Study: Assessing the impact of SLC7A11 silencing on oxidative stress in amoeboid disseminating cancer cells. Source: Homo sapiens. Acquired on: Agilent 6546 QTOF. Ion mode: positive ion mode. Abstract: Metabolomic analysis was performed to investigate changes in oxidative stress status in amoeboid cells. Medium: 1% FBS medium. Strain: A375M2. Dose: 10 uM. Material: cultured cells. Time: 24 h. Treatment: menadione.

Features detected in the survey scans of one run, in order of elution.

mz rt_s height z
202.922 682 5.9e3 -
236.897 683 3.4e4 -
428.825 683 1.9e4 -
258.879 683 1.0e4 -
218.887 683 9.3e3 -
456.822 683 9.0e3 -
304.883 683 6.7e3 -
372.867 683 6.6e3 -
126.935 684 7.4e3 -
293.132 684 5.8e3 -
574.027 685 3.6e4 -
136.041 686 1.3e4 -
318.108 686 1.2e4 -
132.079 691 3.1e4 -
158.082 691 2.7e4 -
117.056 691 2.0e4 -
144.079 691 1.8e4 -
104.048 691 1.6e4 -
299.106 692 2.9e4 -
130.063 692 2.9e4 -
103.053 692 2.5e4 -
313.112 692 2.1e4 -
146.058 692 2.1e4 -
146.094 692 1.4e4 -
115.052 692 1.1e4 -
263.135 692 1.1e4 -
275.102 698 1.0e4 -
324.046 712 2.4e4 -
186.055 712 1.0e4 -
1120.448 712 9.1e3 -
1051.610 712 8.5e3 -
1120.521 712 7.8e3 -
1679.859 712 6.2e3 -
390.875 712 6.1e3 -
989.932 712 5.9e3 -
1120.311 713 1.4e4 -
1121.848 713 1.2e4 -
1120.390 713 1.1e4 -
1050.428 713 1.0e4 -
1050.366 713 1.0e4 -
1201.767 713 9.2e3 -
1120.251 713 9.2e3 -
1200.342 713 8.6e3 -
1200.058 713 8.2e3 -
1200.408 713 8.0e3 -
1050.175 713 7.7e3 -
1201.985 713 7.3e3 -
1294.217 713 7.3e3 -
1203.329 713 7.1e3 -
1527.519 713 6.6e3 -
1680.063 714 8.9e3 -
1121.717 714 8.8e3 -
162.125 715 2.0e4 -
195.110 719 8.0e3 -
107.047 720 1.3e4 -
329.077 720 1.0e4 -
126.053 721 3.6e4 -
146.094 721 3.0e4 -
117.055 721 2.6e4 -
372.146 721 1.9e4 -
172.073 721 1.6e4 -
129.067 721 1.6e4 -
263.135 721 1.3e4 -
505.036 721 1.3e4 -
203.114 721 1.1e4 -
105.043 721 1.1e4 -
619.196 721 1.0e4 -
131.047 721 1.0e4 -
217.130 721 8.6e3 -
299.105 721 8.1e3 -
128.060 721 7.7e3 -
104.055 721 7.4e3 -
192.098 721 6.4e3 -
574.276 722 1.2e4 -
144.078 722 6.8e3 -
331.203 729 1.2e4 -
377.212 738 1.2e4 -
1003.149 740 8.2e3 -
926.068 740 7.0e3 -
318.137 742 1.6e4 -
1280.418 742 1.3e4 2
1026.937 742 1.0e4 -
1159.468 742 8.8e3 -
1466.743 742 8.3e3 -
1460.463 743 3.4e4 -
1138.696 743 3.1e4 -
931.480 743 3.1e4 -
931.844 743 3.0e4 -
1460.607 743 2.8e4 -
1299.650 743 2.4e4 2
1299.904 743 2.3e4 -
1460.753 743 2.1e4 -
929.298 743 2.1e4 -
1026.624 743 2.1e4 2
1155.582 743 2.0e4 -
1280.401 743 1.9e4 2
852.109 743 1.9e4 3
1282.651 743 1.8e4 2
229.137 743 1.8e4 -
1026.524 743 1.8e4 2
1026.224 743 1.7e4 2
1485.600 743 1.7e4 -
1463.460 743 1.6e4 -
1300.152 743 1.6e4 -
1299.522 743 1.6e4 2
1485.459 743 1.6e4 -
933.116 743 1.6e4 -
1024.325 743 1.5e4 -
1025.228 743 1.5e4 -
930.119 743 1.5e4 -
1304.526 743 1.4e4 2
933.024 743 1.4e4 -
1158.247 743 1.4e4 -
853.939 743 1.3e4 3
1155.922 743 1.3e4 -
1302.524 743 1.3e4 -
1463.742 743 1.3e4 -
1302.650 743 1.2e4 -
1302.776 743 1.2e4 -
1160.236 743 1.2e4 -
1463.311 743 1.2e4 -
855.438 743 1.1e4 -
1046.019 743 1.1e4 -
1466.023 743 1.1e4 -
935.664 743 1.1e4 -
935.205 743 1.0e4 -
1304.272 743 1.0e4 2
1485.029 743 9.9e3 -
1278.650 743 9.8e3 -
853.854 743 9.7e3 3
1139.034 743 9.4e3 -
1485.175 743 9.4e3 -
945.571 743 9.4e3 -
1042.623 743 9.1e3 -
1162.238 743 9.0e3 -
1046.216 743 8.9e3 -
1028.219 743 8.7e3 -
929.211 743 8.4e3 -
1307.384 743 7.9e3 -
935.292 743 7.9e3 -
1488.889 743 7.2e3 -
1136.476 744 3.5e4 -
929.390 744 3.3e4 -
929.936 744 3.3e4 -
1022.127 744 3.2e4 1
931.571 744 3.2e4 -
1024.425 744 3.0e4 2
931.751 744 3.0e4 -
1460.034 744 2.9e4 1
1022.929 744 2.8e4 -
1135.584 744 2.7e4 1
1138.249 744 2.6e4 3
852.194 744 2.5e4 -
1277.407 744 2.5e4 1
852.274 744 2.5e4 -
1299.776 744 2.4e4 -
1025.026 744 2.3e4 1
1138.138 744 2.3e4 3
1280.527 744 2.2e4 -
1025.129 744 2.1e4 1
1023.031 744 2.1e4 -
1040.127 744 2.1e4 -
1040.026 744 2.1e4 -
1140.913 744 2.1e4 -
931.387 744 2.0e4 -
1459.890 744 2.0e4 1
931.939 744 1.9e4 -
1460.629 744 1.9e4 -
1304.647 744 1.7e4 -
854.109 744 1.7e4 -
1155.354 744 1.7e4 3
854.025 744 1.7e4 -
933.206 744 1.7e4 -
1463.604 744 1.7e4 -
933.568 744 1.7e4 -
1140.023 744 1.6e4 3
1042.218 744 1.6e4 -
933.750 744 1.5e4 -
1042.229 744 1.5e4 -
1043.918 744 1.5e4 -
1282.777 744 1.5e4 2
932.021 744 1.5e4 -
1281.031 744 1.5e4 -
933.293 744 1.5e4 -
1026.421 744 1.5e4 2
1042.323 744 1.4e4 -
1028.415 744 1.4e4 2
1040.223 744 1.4e4 -
1039.927 744 1.4e4 -
852.523 744 1.4e4 -
1459.747 744 1.4e4 -
932.926 744 1.4e4 -
1143.132 744 1.4e4 -
933.383 744 1.4e4 -
1282.399 744 1.3e4 2
1280.274 744 1.3e4 2
1463.173 744 1.3e4 -
1158.023 744 1.3e4 -
935.112 744 1.3e4 -
1039.823 744 1.3e4 2
931.299 744 1.3e4 -
1463.326 744 1.3e4 -
945.666 744 1.3e4 -
1305.148 744 1.3e4 -
1299.541 744 1.2e4 2
1485.313 744 1.2e4 -
1485.741 744 1.2e4 -
1300.407 744 1.2e4 -
1028.622 744 1.2e4 -
1160.013 744 1.2e4 3
1155.369 744 1.2e4 3
945.478 744 1.2e4 -
1042.420 744 1.2e4 -
1302.397 744 1.1e4 2
1043.817 744 1.1e4 -
1028.428 744 1.1e4 2
1160.128 744 1.1e4 -
1160.466 744 1.1e4 -
1159.579 744 1.1e4 3
855.522 744 1.1e4 3
1304.389 744 1.1e4 2
1044.514 744 1.1e4 -
1141.153 744 1.1e4 -
933.841 744 1.1e4 -
1280.294 744 1.1e4 2
1304.509 744 1.0e4 2
947.566 744 1.0e4 -
1155.137 744 1.0e4 3
1046.120 744 9.7e3 -
1143.020 744 9.6e3 3
945.751 744 9.5e3 -
1022.024 744 9.5e3 -
1488.603 744 9.3e3 -
1043.715 744 9.3e3 2
935.386 744 9.2e3 -
951.200 744 9.2e3 -
1277.289 744 9.1e3 -
855.608 744 8.5e3 -
1039.723 744 8.0e3 2
1285.403 744 7.9e3 2
1162.359 744 7.5e3 -
931.766 745 2.6e4 -
930.027 745 2.1e4 -
933.659 745 2.0e4 -
1026.325 745 1.9e4 2
1140.351 745 1.9e4 3
190.083 745 1.8e4 -
1282.528 745 1.8e4 2
1157.914 745 1.8e4 -
933.476 745 1.7e4 -
1140.134 745 1.6e4 3
1299.800 745 1.5e4 -
1140.594 745 1.5e4 3
1159.800 745 1.5e4 -
852.026 745 1.4e4 3
1159.677 745 1.3e4 1
1460.066 745 1.3e4 -
1300.277 745 1.3e4 -
1028.521 745 1.2e4 -
1159.694 745 1.2e4 1
1044.120 745 1.2e4 -
1028.823 745 1.1e4 -
947.751 745 1.1e4 -
852.611 745 1.1e4 -
1155.481 745 1.0e4 3
1466.171 745 1.0e4 -
1280.155 745 1.0e4 2
949.292 745 1.0e4 -
1142.700 745 9.6e3 -
855.687 745 9.5e3 -
1157.797 745 9.4e3 3
951.020 745 9.3e3 -
1463.037 745 9.3e3 -
1465.880 745 9.2e3 -
1142.911 745 9.0e3 3
947.479 745 8.7e3 -
1139.909 745 8.3e3 3
372.146 746 3.2e4 -
940.849 746 1.7e4 -
1155.799 746 1.5e4 -
1024.332 746 1.2e4 -
1042.121 746 1.1e4 -
862.697 746 1.1e4 -
1280.552 746 1.1e4 2
947.657 746 1.0e4 -
1135.479 746 1.0e4 -
1282.413 746 9.9e3 -
1155.236 746 9.7e3 -
1154.247 746 9.3e3 3
1039.131 746 8.6e3 -
942.757 746 8.4e3 -
1149.703 747 3.5e4 3
941.122 747 2.6e4 -
1293.913 747 2.2e4 -
1037.329 747 1.5e4 -
1149.475 747 1.4e4 3
1296.403 747 1.2e4 -
943.210 747 1.1e4 -
943.302 747 1.1e4 -
1315.527 747 1.1e4 -
1169.697 747 1.1e4 -
1036.917 747 1.0e4 2
1298.895 747 9.5e3 2
941.387 747 9.0e3 -
1052.526 747 8.1e3 -
1298.656 747 8.0e3 2
1320.397 747 7.9e3 -
1293.412 748 3.6e4 -
1035.133 748 3.4e4 -
1293.538 748 3.3e4 -
425.378 748 2.3e4 -
1149.589 748 2.3e4 3
1293.161 748 2.2e4 2
1478.325 748 1.8e4 -
1152.255 748 1.7e4 -
1152.141 748 1.7e4 -
1150.357 748 1.6e4 -
1478.470 748 1.5e4 -
942.940 748 1.5e4 -
1315.412 748 1.5e4 -
243.275 748 1.5e4 -
943.120 748 1.4e4 -
1152.489 748 1.4e4 -
941.309 748 1.3e4 -
1152.586 748 1.3e4 -
942.847 748 1.2e4 -
1152.696 748 1.2e4 -
944.846 748 1.1e4 -
1169.362 748 1.1e4 -
1298.282 748 1.0e4 -
1052.623 748 1.0e4 -
1039.329 748 1.0e4 -
1459.904 748 1.0e4 -
1296.420 748 1.0e4 -
940.663 748 1.0e4 -
1315.652 748 9.9e3 -
1169.578 748 9.8e3 -
1503.324 748 9.5e3 -
1162.132 748 9.4e3 -
1034.639 748 9.2e3 1
1296.032 748 9.1e3 2
1298.413 748 8.8e3 2
1320.150 748 8.8e3 -
944.661 748 8.8e3 -
944.938 748 8.8e3 -
944.483 748 8.7e3 -
1154.471 748 8.7e3 3
1039.021 748 8.4e3 2
1171.913 748 8.2e3 -
1503.341 748 7.8e3 -
1481.331 748 7.5e3 -
1153.809 748 7.4e3 -
1035.034 749 3.3e4 -
1293.289 749 2.9e4 2
1034.832 749 2.4e4 2
940.939 749 2.2e4 -
1037.232 749 2.1e4 -
1478.184 749 2.0e4 -
1037.133 749 1.9e4 -
941.214 749 1.9e4 -
1034.731 749 1.8e4 2
1296.162 749 1.7e4 -
1294.038 749 1.7e4 -
1152.474 749 1.7e4 -
940.754 749 1.5e4 -
1037.333 749 1.5e4 -
1478.037 749 1.5e4 -
1035.530 749 1.3e4 -
1169.256 749 1.2e4 -
1169.474 749 1.2e4 -
862.611 749 1.2e4 -
940.766 749 1.1e4 -
1152.030 749 1.1e4 3
1163.703 749 1.0e4 -
1149.487 749 1.0e4 -
1038.938 749 9.7e3 2
1036.929 749 9.6e3 2
1503.452 749 9.5e3 -
1154.026 749 9.1e3 3
1315.283 749 8.8e3 2
1169.909 749 8.5e3 -
1047.434 749 8.0e3 -
1039.627 749 7.6e3 -
1034.932 750 3.5e4 -
941.031 750 2.5e4 -
1037.030 750 1.6e4 -
1315.540 750 1.5e4 -
1035.432 750 1.3e4 -
1293.037 750 1.3e4 -
1296.287 750 1.2e4 -
1477.903 750 1.2e4 1
1477.748 750 1.1e4 1
1296.524 750 1.1e4 -
1478.485 750 1.1e4 -
1034.625 750 1.1e4 1
1037.625 750 1.1e4 -
1298.527 750 9.7e3 2
1038.920 750 9.6e3 2
1163.811 750 8.9e3 -
1296.672 750 8.6e3 -
